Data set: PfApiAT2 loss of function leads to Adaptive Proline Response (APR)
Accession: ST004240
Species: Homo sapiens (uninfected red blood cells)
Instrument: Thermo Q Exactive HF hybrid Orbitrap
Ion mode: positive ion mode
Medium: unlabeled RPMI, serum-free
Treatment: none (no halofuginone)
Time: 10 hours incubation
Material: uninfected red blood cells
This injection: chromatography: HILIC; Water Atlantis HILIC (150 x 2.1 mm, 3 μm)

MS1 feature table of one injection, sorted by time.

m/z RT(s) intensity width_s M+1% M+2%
159.076 317 9.1e5 7 - -
124.087 317 1.8e6 2 - -
218.124 318 4.6e5 7 - -
496.876 318 2.2e5 4 - -
447.282 318 3.6e5 5 18 -
165.113 318 1.1e6 36 9 -
118.065 319 8.0e5 2 - -
114.092 319 3.0e5 2 - -
89.060 319 2.1e5 8 - -
108.081 320 1.2e6 1 - -
159.969 320 3.4e5 1 - -
108.081 321 1.3e6 6 - -
391.283 321 2.1e5 35 - -
230.140 322 1.4e6 42 - -
491.374 322 1.3e6 4 56 -
83.060 322 3.3e5 11 - -
338.341 322 3.9e5 1 - -
288.289 322 2.9e5 2 - -
669.179 323 8.2e5 2 40 31
617.383 323 2.7e5 4 66 -
480.334 323 2.6e5 5 48 -
101.071 324 2.1e5 14 - -
550.628 324 3.9e5 4 40 11
711.200 324 1.3e6 4 42 39
369.084 324 2.9e5 11 - -
123.081 324 2.3e5 5 - -
214.081 325 3.2e5 51 - -
118.065 325 7.4e5 12 - -
123.081 325 2.3e5 5 - -
721.229 325 1.2e6 2 45 12
543.340 325 5.2e5 4 52 -
675.223 325 3.5e5 3 46 9
548.328 325 2.8e5 6 25 -
86.283 326 2.4e5 1 - -
83.615 326 3.8e5 5 - -
473.326 326 2.0e5 4 18 -
86.731 326 2.0e5 2 - -
86.283 326 2.8e5 2 - -
83.728 327 2.8e5 2 - -
108.081 327 9.9e5 2 - -
